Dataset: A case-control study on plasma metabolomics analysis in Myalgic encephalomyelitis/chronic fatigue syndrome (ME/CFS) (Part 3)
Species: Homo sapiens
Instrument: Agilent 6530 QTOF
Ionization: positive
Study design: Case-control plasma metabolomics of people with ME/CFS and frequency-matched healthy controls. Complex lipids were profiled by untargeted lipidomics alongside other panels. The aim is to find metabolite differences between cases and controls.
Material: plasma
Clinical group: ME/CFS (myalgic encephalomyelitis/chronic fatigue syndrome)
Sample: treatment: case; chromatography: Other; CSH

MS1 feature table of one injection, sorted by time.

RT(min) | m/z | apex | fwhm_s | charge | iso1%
12.98 | 283.260 | 4.3e3 | 8 | - | -
12.98 | 218.123 | 3.0e3 | 3 | - | -
12.98 | 168.119 | 2.9e3 | 9 | - | -
12.99 | 522.880 | 2.5e3 | 12 | - | -
13.00 | 226.209 | 3.9e3 | 9 | - | -
13.00 | 205.191 | 2.3e3 | 3 | - | -
13.01 | 256.172 | 3.3e3 | 3 | - | -
13.02 | 214.091 | 5.0e3 | 29 | - | -
13.02 | 163.097 | 2.7e3 | 7 | - | -
13.03 | 241.218 | 4.0e3 | 6 | - | -
13.03 | 224.130 | 2.9e3 | 5 | - | -
13.03 | 246.241 | 2.8e3 | 19 | - | -
13.03 | 123.077 | 2.3e3 | 7 | - | -
13.04 | 212.196 | 4.0e3 | 5 | - | -
13.05 | 135.082 | 4.8e3 | 35 | - | -
13.05 | 144.114 | 3.1e3 | 5 | - | -
13.05 | 268.013 | 2.3e3 | 18 | - | -
13.06 | 283.264 | 3.6e3 | 3 | - | -
13.06 | 241.221 | 3.2e3 | 6 | - | -
13.06 | 440.219 | 3.0e3 | 5 | - | -
13.06 | 140.076 | 2.8e3 | 6 | - | -
13.09 | 152.048 | 3.1e3 | 5 | - | -
13.09 | 241.218 | 3.0e3 | 4 | - | -
13.11 | 237.176 | 2.5e3 | 6 | - | -
13.12 | 350.300 | 2.4e3 | 4 | - | -
13.12 | 123.083 | 2.3e3 | 5 | - | -
13.12 | 196.136 | 2.9e3 | 5 | - | -
13.13 | 150.109 | 2.7e3 | 4 | - | -
13.14 | 130.102 | 3.8e3 | 4 | - | -
13.14 | 224.129 | 2.9e3 | 4 | - | -
13.15 | 272.259 | 4.3e3 | 7 | - | -
13.15 | 426.199 | 3.9e3 | 8 | - | -
13.16 | 226.211 | 3.8e3 | 13 | - | -
13.17 | 136.068 | 3.1e3 | 6 | - | -
13.17 | 126.085 | 2.8e3 | 4 | - | -
13.17 | 189.056 | 2.4e3 | 2 | - | -
13.18 | 239.151 | 4.1e3 | 17 | - | -
13.18 | 167.099 | 2.7e3 | 4 | - | -
13.18 | 217.108 | 2.5e3 | 9 | - | -
13.21 | 301.145 | 4.6e3 | 4 | - | -
13.21 | 272.149 | 2.5e3 | 4 | - | -
13.22 | 239.147 | 4.7e3 | 5 | - | -
13.22 | 383.330 | 2.3e3 | 23 | - | -
13.22 | 440.215 | 3.1e3 | 11 | - | -
13.22 | 276.198 | 3.1e3 | 16 | - | -
13.23 | 241.220 | 3.7e3 | 8 | - | -
13.23 | 228.202 | 2.7e3 | 10 | - | -
13.24 | 162.114 | 3.2e3 | 10 | - | -
13.24 | 253.236 | 3.1e3 | 8 | - | -
13.24 | 231.136 | 2.3e3 | 7 | - | -
13.25 | 272.259 | 5.1e3 | 9 | - | -
13.25 | 224.131 | 2.9e3 | 7 | - | -
13.25 | 237.168 | 2.8e3 | 6 | - | -
13.26 | 366.261 | 4.2e3 | 6 | - | -
13.26 | 150.103 | 2.3e3 | 11 | - | -
13.27 | 125.091 | 7.2e3 | 8 | - | -
13.27 | 256.174 | 2.6e3 | 2 | - | -
13.29 | 228.107 | 4.0e3 | 43 | - | -
13.29 | 140.080 | 2.4e3 | 7 | - | -
13.30 | 165.113 | 5.2e3 | 42 | - | -
13.30 | 299.259 | 2.5e3 | 3 | - | -
13.32 | 196.123 | 2.4e3 | 4 | - | -
13.34 | 130.103 | 3.2e3 | 4 | - | -
13.34 | 135.080 | 2.9e3 | 5 | - | -
13.35 | 242.122 | 5.2e3 | 7 | - | -
13.35 | 212.189 | 3.5e3 | 4 | - | -
13.35 | 157.113 | 2.9e3 | 3 | - | -
13.35 | 140.074 | 2.8e3 | 11 | - | -
13.35 | 120.093 | 2.7e3 | 14 | - | -
13.36 | 222.116 | 2.8e3 | 24 | - | -
13.37 | 783.498 | 3.3e3 | 10 | - | -
13.37 | 426.199 | 2.4e3 | 4 | - | -
13.37 | 242.120 | 5.2e3 | 6 | - | -
13.37 | 136.070 | 3.2e3 | 5 | - | -
13.38 | 130.099 | 3.2e3 | 7 | - | -
13.38 | 162.115 | 2.9e3 | 6 | - | -
13.40 | 272.265 | 3.5e3 | 4 | - | -
13.41 | 217.105 | 2.8e3 | 8 | - | -
13.41 | 272.149 | 2.5e3 | 5 | - | -
13.41 | 179.123 | 2.4e3 | 9 | - | -
13.42 | 168.116 | 2.7e3 | 5 | - | -
13.42 | 173.075 | 2.4e3 | 4 | - | -
13.43 | 301.145 | 6.3e3 | 11 | - | -
13.43 | 146.154 | 2.5e3 | 2 | - | -
13.45 | 162.115 | 3.6e3 | 2 | - | -
13.45 | 167.099 | 3.0e3 | 4 | - | -
13.46 | 246.241 | 3.1e3 | 21 | - | -
13.47 | 276.196 | 3.4e3 | 35 | - | -
13.50 | 258.100 | 6.8e3 | 19 | - | -
13.50 | 173.079 | 2.5e3 | 3 | - | -
13.51 | 550.627 | 1.0e4 | 3 | - | -
13.51 | 368.424 | 8.1e3 | 3 | - | -
13.51 | 151.097 | 6.9e3 | 10 | - | -
13.51 | 551.632 | 6.3e3 | 1 | - | -
13.51 | 239.149 | 6.0e3 | 8 | - | -
13.51 | 332.330 | 5.4e3 | 3 | - | -
13.51 | 419.312 | 5.3e3 | 4 | - | -
13.51 | 263.081 | 5.1e3 | 4 | - | -
13.51 | 165.114 | 4.2e3 | 6 | - | -
13.51 | 256.171 | 3.3e3 | 4 | - | -
